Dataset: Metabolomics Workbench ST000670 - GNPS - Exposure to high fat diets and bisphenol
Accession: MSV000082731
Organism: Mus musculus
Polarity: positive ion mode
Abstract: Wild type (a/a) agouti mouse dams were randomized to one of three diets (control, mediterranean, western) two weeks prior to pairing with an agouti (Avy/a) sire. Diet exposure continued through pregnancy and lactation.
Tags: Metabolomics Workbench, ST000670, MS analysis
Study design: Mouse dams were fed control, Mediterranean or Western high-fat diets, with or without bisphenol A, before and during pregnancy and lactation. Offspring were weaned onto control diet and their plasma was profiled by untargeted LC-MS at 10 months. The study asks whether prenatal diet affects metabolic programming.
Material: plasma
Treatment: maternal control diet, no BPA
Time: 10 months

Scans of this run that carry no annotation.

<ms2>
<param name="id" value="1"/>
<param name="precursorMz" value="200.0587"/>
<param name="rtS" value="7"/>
<mz_values>54.983 56.963 71.949 98.969 116.978 134.987 139.992 152.998 158.001 159.021 176.012 176.995 177.031 195.005 195.041</mz_values>
<intensity_values>38 142 120 999 492 410 142 160 289 42 156 46 170 180 230</intensity_values>
</ms2>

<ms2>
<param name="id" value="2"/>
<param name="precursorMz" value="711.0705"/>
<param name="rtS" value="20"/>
<mz_values>177.032 179.029 283.032 285.029 287.026 336.033 338.030 340.027 389.033 391.030 393.025 442.033 444.029 446.026 497.030 499.026 658.027</mz_values>
<intensity_values>138 93 94 133 37 505 999 355 33 86 42 60 232 175 99 93 32</intensity_values>
</ms2>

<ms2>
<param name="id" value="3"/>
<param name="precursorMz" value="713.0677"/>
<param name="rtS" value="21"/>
<mz_values>177.043 179.040 181.037 283.050 285.046 287.043 336.053 338.050 340.047 342.044 391.053 393.050 395.046 442.059 444.057 446.053 448.050 497.059 499.056 501.053 551.062 552.063 607.059 660.062 713.067</mz_values>
<intensity_values>125 131 30 71 163 97 301 999 800 156 99 117 31 30 205 359 137 73 190 121 21 32 27 49 191</intensity_values>
</ms2>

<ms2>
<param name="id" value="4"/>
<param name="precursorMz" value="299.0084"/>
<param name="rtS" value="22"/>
<mz_values>69.036 98.917 112.894 116.889 118.898 130.938 135.003 135.078 153.013 156.042 166.950 187.001 217.006 217.082 225.101 238.937 243.064 254.119 257.125 271.143 299.011</mz_values>
<intensity_values>35 37 30 66 122 292 744 217 35 999 109 201 41 169 98 65 44 67 22 370 170</intensity_values>
</ms2>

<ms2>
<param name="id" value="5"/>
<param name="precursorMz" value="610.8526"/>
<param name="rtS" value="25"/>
<mz_values>136.939 202.970 218.943 234.916 284.972 292.877 300.945 316.919 317.058 318.913 332.895 355.113 382.948 398.927 414.897 414.925 430.873 445.228 448.973 464.952 469.230 480.925 487.206 496.900 512.874 528.853 546.949 551.235 578.902 579.232 579.356 610.850</mz_values>
<intensity_values>672 35 610 579 37 31 372 999 29 23 448 22 80 179 334 40 70 23 52 42 179 549 93 105 493 33 80 341 493 55 56 462</intensity_values>
</ms2>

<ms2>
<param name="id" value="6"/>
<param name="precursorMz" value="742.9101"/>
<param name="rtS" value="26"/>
<mz_values>136.940 176.875 218.943 234.916 300.946 316.918 332.895 382.942 398.920 414.877 414.899 464.943 480.925 496.899 512.871 551.229 562.930 563.264 578.898 579.001 594.873 607.217 633.227 660.896 660.915 673.203 676.874 677.147 677.235 677.373 683.143 692.851 693.207 693.241 693.269 742.911</mz_values>
<intensity_values>290 64 520 363 423 999 300 77 255 89 230 256 505 886 335 82 422 62 661 85 673 281 428 68 102 68 564 91 91 69 206 262 69 92 162 263</intensity_values>
</ms2>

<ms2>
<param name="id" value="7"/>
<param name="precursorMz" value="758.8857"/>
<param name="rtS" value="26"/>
<mz_values>136.941 218.943 234.913 284.969 300.947 316.919 332.895 382.948 398.920 414.896 464.951 480.929 496.900 512.881 546.952 551.246 562.929 578.901 578.929 583.263 594.885 595.067 632.741 633.224 644.919 660.909 660.931 676.876 683.143 692.834 693.201 693.238 742.912 743.051 743.424 758.882</mz_values>
<intensity_values>180 669 304 143 645 999 350 305 378 393 366 752 870 440 199 349 686 547 340 137 755 276 249 249 216 164 182 516 222 261 298 224 705 463 877 674</intensity_values>
</ms2>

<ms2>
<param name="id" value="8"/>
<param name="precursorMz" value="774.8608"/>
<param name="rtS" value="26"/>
<mz_values>160.898 218.943 234.917 300.944 316.919 332.910 398.924 414.897 442.938 464.955 480.929 496.902 512.875 562.926 578.902 583.245 594.879 643.137 660.881 660.909 676.884 677.086 692.849 693.182 742.880 742.907 742.995 743.420 758.446 758.545 758.889 759.014 759.279 759.309 759.370 774.860</mz_values>
<intensity_values>136 251 264 374 999 250 492 97 75 232 481 741 189 354 767 159 387 91 230 184 637 249 157 94 98 179 98 391 132 197 625 66 345 115 197 183</intensity_values>
</ms2>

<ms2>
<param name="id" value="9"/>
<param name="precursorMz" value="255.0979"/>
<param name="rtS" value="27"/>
<mz_values>119.084 154.084 195.112 199.098 237.148</mz_values>
<intensity_values>468 178 999 303 441</intensity_values>
</ms2>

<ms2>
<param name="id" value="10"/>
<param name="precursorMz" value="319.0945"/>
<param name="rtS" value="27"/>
<mz_values>94.930 136.939 138.936 160.905 176.933 214.173 218.941 220.944 234.917 234.934 236.913 237.166 255.171 255.188 257.061 274.912 295.013 295.117 295.139 295.184 316.922 317.056 317.071 317.087 317.113 317.135 317.171 319.094</mz_values>
<intensity_values>9 108 53 27 10 5 103 11 7 7 14 7 7 18 19 6 135 24 14 15 45 13 27 41 25 47 19 999</intensity_values>
</ms2>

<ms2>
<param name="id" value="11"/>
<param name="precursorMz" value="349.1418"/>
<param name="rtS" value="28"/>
<mz_values>176.875 210.096 218.947 236.164 251.187 255.102 295.014 317.124 317.142 319.093 319.147 319.196 319.241 319.254 337.063 337.104 337.130 337.176 337.235 337.248 349.143</mz_values>
<intensity_values>47 25 48 22 65 37 90 21 62 999 94 42 31 21 32 402 96 80 121 107 252</intensity_values>
</ms2>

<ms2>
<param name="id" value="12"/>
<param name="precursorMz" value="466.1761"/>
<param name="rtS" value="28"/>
<mz_values>213.168 319.245 337.023 337.255 355.264 373.273 393.084 413.305 426.140 426.324 431.149 431.203 431.277 449.151 466.177</mz_values>
<intensity_values>22 29 153 31 431 130 401 24 59 107 41 39 999 361 130</intensity_values>
</ms2>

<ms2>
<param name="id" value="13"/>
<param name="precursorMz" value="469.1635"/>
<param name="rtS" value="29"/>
<mz_values>147.117 199.142 239.173 290.224 337.020 337.040 337.055 337.250 355.264 355.291 372.099 373.272 373.320 393.087 409.168 411.112 413.305 416.325 426.147 426.316 431.191 431.279 431.310 449.146 449.284 451.358 452.173 453.160 466.174 466.257 466.282 469.160</mz_values>
<intensity_values>18 15 13 15 180 23 20 24 351 12 12 172 12 596 17 17 37 22 22 35 22 491 42 353 27 14 14 18 126 42 35 999</intensity_values>
</ms2>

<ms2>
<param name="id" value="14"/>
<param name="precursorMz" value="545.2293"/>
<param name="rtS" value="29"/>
<mz_values>160.902 227.045 241.203 261.101 337.020 337.256 355.262 373.270 393.087 426.136 431.280 449.149 466.177 466.241 469.160 469.234 469.272 483.199 485.206 545.230</mz_values>
<intensity_values>25 20 21 22 156 86 327 127 336 28 400 150 36 29 999 143 28 29 475 39</intensity_values>
</ms2>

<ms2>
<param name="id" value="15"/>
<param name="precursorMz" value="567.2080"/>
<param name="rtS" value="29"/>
<mz_values>287.070 337.018 337.036 355.263 373.280 393.089 407.020 413.315 431.268 431.282 449.153 452.164 463.082 465.249 466.179 469.161 469.231 469.247 469.297 469.330 485.207 507.291 525.269 529.192 545.170 545.203 545.223 545.333 563.210</mz_values>
<intensity_values>21 40 23 328 64 212 37 25 51 144 78 39 53 93 40 799 53 27 27 27 999 90 71 42 50 65 85 65 29</intensity_values>
</ms2>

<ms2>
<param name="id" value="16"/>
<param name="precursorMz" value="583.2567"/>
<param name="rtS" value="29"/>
<mz_values>250.173 297.125 303.108 303.132 310.234 319.098 326.212 327.213 355.262 393.081 426.133 431.280 431.298 449.149 453.137 465.250 469.160 469.230 483.209 483.262 485.186 485.207 507.198 507.265 507.296 523.181 523.205 545.167 565.245 566.242 567.141 567.164 567.221 567.262 567.313 583.256</mz_values>
<intensity_values>39 151 46 16 28 14 21 38 74 33 22 41 41 28 17 68 244 31 12 12 35 226 18 18 18 24 18 61 12 12 53 19 47 19 117 999</intensity_values>
</ms2>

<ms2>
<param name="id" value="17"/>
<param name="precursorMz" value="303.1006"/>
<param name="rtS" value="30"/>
<mz_values>78.955 88.109 136.940 138.938 175.027 249.110 249.190 258.932 266.102 266.152 277.083 277.121 277.171 277.210 303.099</mz_values>
<intensity_values>29 30 85 48 32 26 51 39 53 557 999 94 135 40 492</intensity_values>
</ms2>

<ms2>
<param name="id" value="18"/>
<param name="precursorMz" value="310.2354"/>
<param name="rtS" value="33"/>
<mz_values>101.057 163.078 193.154 210.189 228.195 239.130 250.177 261.110 261.143 293.080 293.174 293.213 310.235</mz_values>
<intensity_values>27 69 65 39 129 83 999 548 22 46 75 81 975</intensity_values>
</ms2>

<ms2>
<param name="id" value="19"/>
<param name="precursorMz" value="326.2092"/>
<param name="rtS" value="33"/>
<mz_values>88.112 127.084 228.195 250.178 261.114 266.148 275.202 281.171 284.154 292.220 293.201 309.134 309.222 310.234 310.256 326.209</mz_values>
<intensity_values>46 21 18 515 116 20 30 92 15 21 57 21 139 770 32 999</intensity_values>
</ms2>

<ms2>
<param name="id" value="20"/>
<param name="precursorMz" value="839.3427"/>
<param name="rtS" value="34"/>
<mz_values>425.135 453.167 473.263 502.315 839.339</mz_values>
<intensity_values>240 999 39 309 125</intensity_values>
</ms2>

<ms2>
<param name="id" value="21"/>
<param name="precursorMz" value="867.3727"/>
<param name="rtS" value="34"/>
<mz_values>451.723 453.167 454.059 454.245 454.382 454.412 454.557 454.723 454.882 455.058 867.370</mz_values>
<intensity_values>37 999 86 60 63 54 173 94 63 50 266</intensity_values>
</ms2>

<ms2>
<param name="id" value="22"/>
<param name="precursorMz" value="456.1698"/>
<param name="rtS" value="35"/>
<mz_values>119.085 120.088 135.079 136.084 137.088 282.142 283.144 399.206 416.215 417.217 434.241 456.170</mz_values>
<intensity_values>40 33 57 46 24 36 43 29 30 999 140 976</intensity_values>
</ms2>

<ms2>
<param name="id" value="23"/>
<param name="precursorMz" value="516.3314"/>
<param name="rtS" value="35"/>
<mz_values>60.082 101.108 102.128 119.085 135.083 281.141 415.209 416.224 417.215 434.247 456.172 472.181 499.346 514.181 514.317 516.330</mz_values>
<intensity_values>37 47 979 22 20 25 94 26 279 65 525 22 23 177 737 999</intensity_values>
</ms2>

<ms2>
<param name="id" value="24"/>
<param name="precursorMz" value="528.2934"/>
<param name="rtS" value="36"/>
<mz_values>119.085 133.066 135.080 260.011 281.137 327.201 397.209 415.211 415.282 417.215 434.243 453.165 456.171 511.382 514.181 514.312 516.331 516.392 528.292</mz_values>
<intensity_values>572 37 171 34 80 67 33 589 23 154 26 35 312 50 73 442 999 25 110</intensity_values>
</ms2>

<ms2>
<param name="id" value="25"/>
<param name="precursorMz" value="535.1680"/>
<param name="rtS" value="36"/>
<mz_values>135.078 281.137 283.169 327.203 415.210 417.216 437.193 453.167 456.174 511.381 514.198 514.318 516.332 528.296 528.380 528.414 535.168</mz_values>
<intensity_values>29 36 24 26 249 40 33 999 83 35 32 109 314 47 36 56 111</intensity_values>
</ms2>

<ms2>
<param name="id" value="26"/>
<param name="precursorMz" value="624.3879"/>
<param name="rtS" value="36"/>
<mz_values>119.085 151.081 175.135 202.213 210.155 210.184 226.179 233.176 279.124 291.216 311.241 349.248 407.298 415.211 415.253 437.198 453.166 454.176 490.315 516.321 535.152 535.340 541.393 558.420 599.242 599.441 616.462 624.386</mz_values>
<intensity_values>263 34 55 32 72 64 46 34 25 51 59 28 29 60 30 23 352 55 63 34 128 51 170 584 36 191 999 997</intensity_values>
</ms2>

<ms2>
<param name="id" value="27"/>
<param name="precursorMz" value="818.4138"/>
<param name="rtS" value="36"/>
<mz_values>119.086 135.081 228.194 267.124 281.139 295.113 387.179 397.198 404.207 415.211 432.239 453.164 541.390 558.416 616.463 624.389 642.399 818.417</mz_values>
<intensity_values>144 50 43 21 69 26 164 25 132 999 455 26 23 55 83 99 60 184</intensity_values>
</ms2>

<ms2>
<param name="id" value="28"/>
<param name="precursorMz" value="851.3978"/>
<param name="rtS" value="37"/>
<mz_values>415.212 437.193 851.398</mz_values>
<intensity_values>120 999 342</intensity_values>
</ms2>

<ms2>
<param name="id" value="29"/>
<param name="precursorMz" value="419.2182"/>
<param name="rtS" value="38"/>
<mz_values>119.086 120.088 121.092 135.082 137.089 149.029 189.157 207.134 229.139 229.192 247.173 321.251 321.262 339.264 357.277 375.288 401.200 401.303 402.198 410.329 414.216 417.259</mz_values>
<intensity_values>155 116 100 30 39 27 23 24 34 34 61 30 56 133 999 75 111 33 30 277 278 23</intensity_values>
</ms2>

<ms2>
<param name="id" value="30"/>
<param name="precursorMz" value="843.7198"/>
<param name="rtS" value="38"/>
<mz_values>119.087 135.082 281.103 281.150 357.283 410.326 414.223 415.217 418.219 419.243 419.267 419.289 419.313 419.331 419.347 429.204 429.282 429.308 430.223 430.255 432.238 433.234 437.191 437.199 453.169 455.167 456.177</mz_values>
<intensity_values>45 45 23 23 498 97 186 215 389 696 127 166 42 42 56 71 43 43 24 28 183 57 72 48 999 200 73</intensity_values>
</ms2>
